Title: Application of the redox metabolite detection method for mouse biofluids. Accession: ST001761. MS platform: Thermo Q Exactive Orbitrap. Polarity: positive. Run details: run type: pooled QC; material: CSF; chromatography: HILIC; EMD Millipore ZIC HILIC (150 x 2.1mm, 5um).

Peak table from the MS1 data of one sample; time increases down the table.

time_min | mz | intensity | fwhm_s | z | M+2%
19.45 | 910.722 | 6.4e4 | 48 | - | -
19.45 | 542.320 | 4.6e4 | 24 | - | -
19.45 | 719.302 | 3.3e4 | 38 | - | -
19.45 | 739.311 | 3.3e4 | 14 | - | -
19.45 | 712.256 | 3.1e4 | 15 | - | -
19.47 | 866.723 | 5.4e4 | 54 | - | -
19.47 | 464.856 | 3.5e4 | 53 | - | -
19.47 | 274.925 | 3.4e4 | 15 | - | -
19.50 | 606.293 | 4.4e4 | 42 | - | -
19.50 | 884.792 | 4.3e4 | 29 | - | -
19.50 | 554.813 | 3.9e4 | 41 | - | -
19.50 | 526.830 | 3.3e4 | 48 | - | -
19.50 | 805.757 | 3.1e4 | 42 | - | -
19.50 | 252.122 | 2.4e4 | 9 | - | -
19.50 | 187.133 | 2.4e4 | 146 | - | -
19.50 | 759.219 | 2.1e4 | 20 | - | -
19.50 | 292.920 | 1.9e4 | 14 | - | -
19.52 | 864.783 | 7.7e4 | 48 | - | -
19.52 | 795.737 | 6.4e4 | 50 | - | -
19.52 | 128.945 | 4.9e4 | 42 | - | -
19.52 | 708.310 | 4.3e4 | 33 | - | -
19.52 | 509.849 | 3.9e4 | 29 | - | -
19.52 | 519.821 | 3.9e4 | 15 | - | -
19.52 | 128.940 | 3.8e4 | 29 | - | -
19.52 | 186.185 | 3.5e4 | 57 | - | -
19.52 | 677.811 | 3.5e4 | 29 | - | -
19.52 | 128.071 | 2.9e4 | 92 | - | -
19.52 | 761.292 | 2.5e4 | 21 | - | -
19.52 | 520.339 | 2.4e4 | 11 | - | -
19.55 | 98.984 | 4.3e4 | 89 | - | -
19.55 | 730.293 | 3.7e4 | 26 | - | -
19.55 | 531.832 | 3.3e4 | 29 | - | -
19.55 | 694.845 | 2.6e4 | 32 | - | -
19.55 | 792.793 | 2.6e4 | 20 | - | -
19.55 | 115.075 | 2.4e4 | 8 | - | -
19.55 | 136.076 | 2.4e4 | 30 | - | -
19.55 | 553.311 | 2.3e4 | 41 | - | -
19.55 | 169.133 | 2.1e4 | 9 | - | -
19.55 | 116.016 | 2.1e4 | 23 | - | -
19.55 | 403.232 | 1.7e4 | 17 | - | -
19.57 | 128.915 | 7.7e4 | 27 | - | -
19.57 | 593.830 | 4.3e4 | 47 | - | -
19.57 | 90.091 | 3.3e4 | 78 | - | -
19.57 | 657.302 | 3.3e4 | 23 | - | -
19.57 | 542.821 | 2.4e4 | 15 | - | -
19.57 | 87.044 | 2.2e4 | 17 | - | -
19.60 | 612.837 | 9.7e4 | 47 | - | -
19.60 | 870.701 | 9.4e4 | 48 | - | -
19.60 | 659.776 | 6.9e4 | 29 | - | -
19.60 | 700.764 | 6.2e4 | 50 | - | -
19.60 | 689.773 | 6.2e4 | 48 | - | -
19.60 | 382.878 | 6.1e4 | 45 | - | -
19.60 | 890.708 | 5.2e4 | 47 | - | -
19.60 | 803.284 | 3.7e4 | 36 | - | -
19.60 | 898.256 | 2.8e4 | 17 | - | -
19.60 | 816.247 | 2.7e4 | 17 | - | -
19.60 | 297.921 | 2.6e4 | 24 | - | -
19.60 | 187.096 | 2.3e4 | 17 | - | -
19.60 | 118.050 | 2.2e4 | 9 | - | -
19.62 | 136.062 | 9.7e4 | 6 | - | -
19.62 | 212.032 | 8.2e4 | 35 | - | -
19.62 | 316.187 | 5.8e4 | 56 | - | -
19.62 | 425.867 | 4.6e4 | 30 | - | -
19.62 | 425.286 | 4.5e4 | 53 | - | -
19.62 | 128.965 | 3.6e4 | 27 | - | -
19.62 | 274.897 | 3.5e4 | 32 | - | -
19.62 | 699.794 | 3.4e4 | 30 | - | -
19.62 | 758.818 | 3.1e4 | 33 | - | -
19.62 | 856.265 | 2.4e4 | 39 | - | -
19.65 | 128.914 | 9.0e4 | 24 | - | -
19.65 | 128.963 | 4.6e4 | 24 | - | -
19.65 | 273.167 | 3.1e4 | 53 | - | -
19.65 | 610.863 | 2.9e4 | 24 | - | -
19.65 | 379.237 | 2.1e4 | 11 | - | -
19.65 | 686.200 | 2.1e4 | 6 | - | -
19.65 | 203.183 | 2.1e4 | 17 | - | -
19.68 | 435.854 | 9.7e4 | 42 | - | -
19.68 | 751.773 | 9.4e4 | 44 | - | -
19.68 | 643.837 | 8.7e4 | 38 | - | -
19.68 | 811.801 | 7.8e4 | 33 | - | -
19.68 | 413.859 | 6.6e4 | 41 | - | -
19.68 | 477.846 | 6.6e4 | 44 | - | -
19.68 | 497.855 | 6.0e4 | 39 | - | -
19.68 | 466.856 | 5.5e4 | 32 | - | -
19.68 | 234.905 | 5.4e4 | 39 | - | -
19.68 | 950.737 | 5.3e4 | 45 | - | -
19.68 | 358.917 | 4.9e4 | 29 | - | -
19.68 | 784.744 | 4.5e4 | 30 | - | -
19.68 | 943.687 | 3.2e4 | 23 | - | -
19.68 | 593.329 | 3.0e4 | 27 | - | -
19.68 | 595.302 | 2.9e4 | 36 | - | -
19.68 | 781.302 | 2.8e4 | 30 | - | -
19.68 | 137.025 | 2.6e4 | 11 | - | -
19.68 | 405.299 | 2.1e4 | 12 | - | -
19.68 | 251.046 | 1.8e4 | 9 | - | -
19.68 | 73.196 | 1.7e4 | 26 | - | -
19.70 | 866.756 | 9.6e4 | 47 | - | -
19.70 | 539.846 | 9.5e4 | 45 | - | -
19.70 | 213.145 | 8.5e4 | 36 | - | -
19.70 | 897.756 | 8.5e4 | 42 | - | -
